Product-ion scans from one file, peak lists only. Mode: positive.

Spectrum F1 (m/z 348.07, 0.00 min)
347.1126 | 100; 348.1551 | 51

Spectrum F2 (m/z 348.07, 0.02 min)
347.0865 | 100; 348.0760 | 46

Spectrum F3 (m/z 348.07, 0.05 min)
347.1142 | 100; 348.0858 | 49

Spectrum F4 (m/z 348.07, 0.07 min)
347.0887 | 100; 348.0691 | 47

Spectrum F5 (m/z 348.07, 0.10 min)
347.0912 | 100; 348.0909 | 47

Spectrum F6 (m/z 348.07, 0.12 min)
347.0881 | 100; 348.0749 | 50

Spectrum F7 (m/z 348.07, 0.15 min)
347.1110 | 100; 348.1339 | 52

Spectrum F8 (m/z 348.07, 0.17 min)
347.1319 | 100; 348.0979 | 48

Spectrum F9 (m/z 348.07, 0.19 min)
347.1094 | 100; 348.1148 | 50

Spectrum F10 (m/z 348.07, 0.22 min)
347.1124 | 100; 348.1150 | 44

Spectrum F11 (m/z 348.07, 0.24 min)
347.0955 | 100; 348.0767 | 44

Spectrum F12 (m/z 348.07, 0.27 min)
346.6550 | 5; 347.1740 | 100; 348.1616 | 48

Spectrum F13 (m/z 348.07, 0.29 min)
347.1556 | 100; 348.1756 | 43

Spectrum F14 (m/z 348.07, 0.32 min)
347.1288 | 100; 348.1317 | 44

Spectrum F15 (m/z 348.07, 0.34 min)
347.1178 | 100; 348.1185 | 53

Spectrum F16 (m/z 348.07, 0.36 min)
347.1120 | 100; 348.0758 | 42

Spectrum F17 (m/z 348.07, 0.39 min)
347.1409 | 100; 348.1651 | 44

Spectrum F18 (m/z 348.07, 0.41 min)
347.1158 | 100; 348.0927 | 42

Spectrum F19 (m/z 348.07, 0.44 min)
347.1140 | 100; 348.1301 | 48

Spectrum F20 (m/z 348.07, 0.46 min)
347.0757 | 100; 348.0663 | 46

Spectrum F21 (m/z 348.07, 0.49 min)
347.0008 | 100; 347.9524 | 42

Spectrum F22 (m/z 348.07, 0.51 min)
346.9968 | 100; 348.0242 | 40

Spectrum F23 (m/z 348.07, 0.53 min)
346.9931 | 100; 347.9887 | 80

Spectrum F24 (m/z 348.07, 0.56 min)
347.0510 | 100; 348.0157 | 91

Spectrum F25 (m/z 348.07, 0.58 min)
347.0332 | 100; 348.0040 | 100

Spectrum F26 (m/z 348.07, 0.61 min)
347.0458 | 100; 348.0279 | 90

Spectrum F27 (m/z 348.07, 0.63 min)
347.0277 | 100; 347.9936 | 46

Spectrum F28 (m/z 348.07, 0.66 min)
347.0886 | 100; 348.1141 | 40

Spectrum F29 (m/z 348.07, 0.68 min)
347.0209 | 100; 348.0590 | 38

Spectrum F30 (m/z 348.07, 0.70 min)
347.0431 | 100; 348.0080 | 53

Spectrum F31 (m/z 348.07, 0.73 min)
347.0576 | 100; 348.0392 | 59

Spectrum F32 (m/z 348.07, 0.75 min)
346.5647 | 100

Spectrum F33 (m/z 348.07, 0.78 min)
347.0835 | 100; 348.0627 | 54

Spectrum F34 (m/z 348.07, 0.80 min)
347.0765 | 100; 348.0607 | 74

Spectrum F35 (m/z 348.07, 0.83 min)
347.0470 | 100; 347.9794 | 75

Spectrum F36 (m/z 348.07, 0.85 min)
347.0696 | 100; 348.0675 | 58

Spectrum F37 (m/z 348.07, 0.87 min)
347.0845 | 100; 348.0724 | 57

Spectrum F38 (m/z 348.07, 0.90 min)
347.0420 | 100; 348.0081 | 71

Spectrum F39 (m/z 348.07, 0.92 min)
347.0731 | 100; 348.0530 | 70

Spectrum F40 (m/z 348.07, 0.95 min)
347.0920 | 100; 348.0601 | 57

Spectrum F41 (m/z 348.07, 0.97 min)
347.0291 | 100; 347.9978 | 71

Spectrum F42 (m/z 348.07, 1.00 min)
347.0815 | 100; 348.0720 | 51

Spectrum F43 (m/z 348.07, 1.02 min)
136.0171 | 19; 233.0542 | 6; 234.9970 | 9; 257.0312 | 10; 273.0871 | 5; 275.0772 | 10; 276.0136 | 6; 287.1984 | 10; 288.0669 | 20; 289.1678 | 13; 291.1030 | 12; 301.1053 | 9; 302.1358 | 10; 303.0386 | 16; 304.2241 | 14; 304.9691 | 9; 305.8712 | 23; 306.9935 | 16; 319.1661 | 9; 329.0643 | 100; 330.1210 | 58; 331.1053 | 33

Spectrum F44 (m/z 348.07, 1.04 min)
135.9464 | 20; 200.0834 | 6; 234.9901 | 7; 249.1187 | 10; 257.0059 | 9; 273.1671 | 8; 275.0724 | 16; 278.9330 | 11; 287.1414 | 17; 287.9490 | 16; 288.9269 | 8; 291.0362 | 11; 301.1325 | 9; 303.1001 | 12; 304.2215 | 24; 305.2070 | 27; 306.2213 | 22; 307.0069 | 24; 319.0996 | 9; 329.1001 | 100; 330.1019 | 79; 331.1031 | 44

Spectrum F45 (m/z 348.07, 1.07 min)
135.9849 | 16; 223.0737 | 7; 234.9635 | 7; 273.0767 | 9; 275.0379 | 11; 279.0567 | 7; 280.9363 | 7; 287.1482 | 12; 288.0602 | 14; 289.0472 | 19; 301.0913 | 9; 303.0905 | 13; 304.1899 | 18; 305.1097 | 7; 306.0952 | 19; 307.0631 | 44; 311.0178 | 12; 319.0368 | 10; 321.1257 | 9; 329.0657 | 100; 330.0001 | 73; 331.1025 | 50

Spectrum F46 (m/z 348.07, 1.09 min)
135.9789 | 19; 233.0408 | 6; 235.0766 | 7; 261.1121 | 8; 274.9338 | 8; 277.1927 | 7; 287.0753 | 10; 288.0765 | 21; 289.0423 | 21; 291.1474 | 12; 303.0354 | 14; 304.1831 | 25; 305.1564 | 12; 306.0332 | 14; 307.0286 | 21; 311.2734 | 10; 312.0765 | 7; 319.1872 | 10; 327.9991 | 6; 329.0242 | 100; 330.0374 | 83; 331.1534 | 43

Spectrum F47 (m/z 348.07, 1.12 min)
136.0832 | 13; 207.0894 | 7; 233.0591 | 7; 235.0515 | 10; 247.1357 | 7; 262.8896 | 10; 274.8734 | 8; 277.2491 | 6; 279.0339 | 10; 287.2033 | 14; 288.0501 | 11; 288.9721 | 11; 291.1111 | 10; 303.0984 | 20; 304.1397 | 14; 305.0453 | 12; 306.1244 | 25; 306.8863 | 20; 311.0934 | 7; 329.0780 | 100; 330.0543 | 71; 331.1259 | 45

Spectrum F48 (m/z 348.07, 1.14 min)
135.0003 | 8; 135.9695 | 11; 200.0489 | 7; 235.0035 | 8; 274.9926 | 9; 279.0368 | 11; 281.0353 | 8; 287.0804 | 17; 287.9578 | 18; 288.9951 | 13; 290.9983 | 12; 301.1087 | 13; 302.0370 | 6; 303.0709 | 14; 304.2450 | 18; 305.1517 | 8; 306.1574 | 25; 307.1702 | 19; 311.9624 | 6; 329.1072 | 100; 330.1056 | 58; 331.1327 | 33

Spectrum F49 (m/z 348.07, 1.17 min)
136.0266 | 7; 200.0263 | 7; 235.0595 | 8; 256.9377 | 8; 273.1369 | 7; 274.9929 | 10; 276.9871 | 12; 280.8872 | 7; 287.1294 | 8; 288.0949 | 10; 288.9967 | 16; 291.0107 | 7; 303.0478 | 20; 304.1404 | 12; 305.0894 | 13; 306.1175 | 13; 307.0889 | 23; 311.1057 | 6; 312.0439 | 7; 329.0875 | 100; 330.0542 | 63; 331.1568 | 40

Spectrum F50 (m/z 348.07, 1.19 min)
136.0667 | 13; 235.1814 | 9; 267.7306 | 4; 274.9958 | 11; 277.1071 | 5; 278.9552 | 3; 280.0478 | 5; 287.1576 | 10; 288.0678 | 12; 289.0872 | 11; 291.0979 | 4; 301.1553 | 7; 302.1306 | 9; 303.1521 | 9; 304.2147 | 19; 306.0508 | 21; 307.0303 | 22; 310.9530 | 6; 319.1952 | 5; 329.0228 | 100; 330.0173 | 58; 331.0694 | 49

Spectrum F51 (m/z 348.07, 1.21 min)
136.0177 | 8; 163.1768 | 4; 207.0877 | 3; 233.1430 | 5; 247.1701 | 5; 275.0094 | 12; 277.1296 | 9; 279.9924 | 4; 280.9678 | 6; 287.1139 | 11; 288.0914 | 9; 289.1401 | 11; 301.0249 | 6; 303.0905 | 12; 304.2339 | 14; 305.1061 | 10; 306.1495 | 7; 307.0887 | 17; 318.2094 | 3; 329.1291 | 100; 330.1526 | 44; 331.1601 | 37

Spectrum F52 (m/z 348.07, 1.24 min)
136.0373 | 15; 168.0419 | 4; 176.9607 | 4; 205.1392 | 4; 232.9003 | 6; 272.9910 | 9; 281.1346 | 10; 287.2101 | 7; 287.9101 | 5; 288.9883 | 7; 291.2722 | 6; 303.0641 | 18; 304.1904 | 16; 305.0841 | 14; 306.1515 | 10; 307.1155 | 17; 313.0140 | 6; 319.1932 | 9; 320.2270 | 6; 329.1381 | 100; 330.2126 | 48; 331.1277 | 36

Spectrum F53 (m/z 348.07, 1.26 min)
136.0118 | 10; 235.1301 | 7; 275.0624 | 11; 278.9858 | 6; 279.8207 | 10; 280.9618 | 6; 287.2098 | 12; 288.0895 | 17; 289.0826 | 18; 291.0291 | 11; 293.2697 | 5; 302.0475 | 8; 303.1053 | 16; 304.1930 | 17; 305.1563 | 20; 306.0291 | 11; 307.0883 | 21; 311.1718 | 5; 319.3288 | 9; 329.1503 | 100; 330.1824 | 51; 331.0781 | 23

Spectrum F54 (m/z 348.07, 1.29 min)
135.9983 | 13; 235.0370 | 11; 274.9726 | 13; 278.9452 | 18; 279.9889 | 10; 280.9038 | 9; 288.1490 | 10; 289.0136 | 14; 291.1830 | 11; 300.9660 | 20; 302.0887 | 7; 302.9784 | 28; 304.1411 | 25; 305.0724 | 13; 306.0866 | 7; 307.0458 | 28; 311.1764 | 7; 312.0878 | 7; 325.3132 | 7; 329.0225 | 100; 329.9861 | 82; 331.0432 | 53

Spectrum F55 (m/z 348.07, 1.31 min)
135.9537 | 3; 137.1325 | 3; 235.0359 | 7; 245.0463 | 3; 251.2738 | 6; 274.9620 | 4; 279.0127 | 13; 287.1638 | 10; 288.1733 | 12; 289.0010 | 20; 289.9527 | 3; 291.0453 | 8; 295.2727 | 2; 301.0445 | 3; 302.9674 | 8; 305.0586 | 10; 306.0413 | 18; 306.9513 | 18; 329.0413 | 100; 330.0930 | 57; 331.1140 | 34; 338.2268 | 4

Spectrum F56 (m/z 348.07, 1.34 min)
135.9385 | 13; 199.9790 | 10; 235.0358 | 11; 257.0005 | 10; 279.0802 | 10; 280.9633 | 23; 287.2920 | 11; 287.9826 | 22; 289.0513 | 11; 289.9980 | 9; 290.9524 | 20; 300.9439 | 15; 302.0411 | 11; 302.8025 | 17; 304.1984 | 26; 305.0906 | 10; 306.0893 | 23; 307.0517 | 48; 320.9296 | 8; 329.0832 | 100; 330.0918 | 81; 331.1026 | 56

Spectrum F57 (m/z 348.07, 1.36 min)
136.0066 | 8; 200.0158 | 6; 233.1055 | 9; 235.0846 | 6; 251.0458 | 6; 275.0117 | 12; 279.1334 | 6; 280.0448 | 6; 280.9461 | 14; 287.9962 | 6; 289.0127 | 23; 293.1032 | 6; 302.1428 | 6; 303.1771 | 12; 304.1004 | 17; 305.0404 | 9; 306.1399 | 16; 307.1350 | 27; 327.2965 | 8; 329.0800 | 100; 329.9951 | 62; 331.0920 | 51

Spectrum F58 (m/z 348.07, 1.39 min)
135.9814 | 11; 177.0350 | 5; 199.9587 | 7; 235.0535 | 12; 258.1680 | 6; 273.0950 | 5; 279.0212 | 5; 280.9197 | 5; 287.1573 | 13; 288.0452 | 9; 289.1338 | 11; 290.9521 | 8; 301.1796 | 8; 303.0146 | 6; 304.2254 | 18; 305.2214 | 8; 306.0807 | 8; 307.2001 | 23; 327.2833 | 9; 329.1550 | 100; 330.1363 | 44; 331.1859 | 24

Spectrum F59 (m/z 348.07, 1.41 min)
150.9536 | 5; 200.0368 | 15; 234.9999 | 7; 258.9957 | 6; 274.9586 | 17; 279.9568 | 9; 280.9897 | 12; 286.9471 | 8; 288.1241 | 13; 289.0563 | 29; 290.9836 | 13; 301.0582 | 13; 303.0244 | 18; 304.3113 | 12; 305.2282 | 12; 306.1505 | 22; 307.0328 | 33; 319.0432 | 12; 320.8020 | 7; 329.0426 | 100; 330.0951 | 83; 331.1063 | 73

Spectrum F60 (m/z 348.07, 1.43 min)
234.9383 | 11; 249.0329 | 7; 273.0020 | 6; 275.0996 | 12; 279.0875 | 14; 280.0442 | 7; 280.9390 | 12; 287.0543 | 14; 288.0205 | 11; 288.9493 | 19; 291.1033 | 13; 302.0990 | 9; 303.0733 | 25; 304.1217 | 22; 304.9528 | 11; 306.1236 | 16; 307.0782 | 27; 311.3642 | 5; 325.1782 | 4; 329.0630 | 100; 330.1326 | 78; 331.0854 | 50

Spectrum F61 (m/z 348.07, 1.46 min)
135.9358 | 11; 233.1323 | 9; 235.0206 | 8; 274.9472 | 15; 277.2324 | 13; 278.9633 | 22; 280.9907 | 14; 287.1441 | 9; 288.1664 | 9; 289.0529 | 19; 291.0285 | 15; 302.0110 | 16; 302.9530 | 15; 304.2149 | 15; 305.0993 | 17; 306.1386 | 31; 307.0546 | 35; 319.0226 | 9; 320.0803 | 8; 329.0639 | 100; 330.1270 | 83; 331.1587 | 60

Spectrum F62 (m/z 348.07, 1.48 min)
150.9045 | 7; 219.0430 | 8; 233.0477 | 7; 275.0449 | 9; 276.0581 | 8; 279.1457 | 8; 280.8621 | 14; 287.2148 | 17; 288.0614 | 7; 289.1227 | 10; 290.9972 | 17; 301.0218 | 10; 303.0120 | 27; 304.1403 | 17; 305.1723 | 14; 306.0713 | 18; 307.0411 | 30; 311.1755 | 8; 319.1868 | 9; 329.0444 | 100; 330.0370 | 74; 331.0937 | 49

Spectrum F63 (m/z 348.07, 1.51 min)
135.9592 | 16; 199.9906 | 5; 248.9960 | 7; 261.1721 | 5; 275.0366 | 18; 278.9450 | 12; 281.1278 | 5; 287.1440 | 17; 288.0475 | 5; 289.0641 | 15; 301.1665 | 5; 302.0368 | 8; 303.0083 | 19; 304.2225 | 14; 305.1465 | 13; 306.1417 | 21; 307.1090 | 15; 321.2193 | 7; 324.8944 | 7; 329.1282 | 100; 330.0427 | 65; 331.0898 | 40

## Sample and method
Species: Mus musculus
Instrument: LTQ FT
Sample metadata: method: nanoDESI, ion trap MS2; material: mouse embryo tissue
Dataset: mouse embryo nanoDESI PNAS2013 -- raw Thermo files
Repository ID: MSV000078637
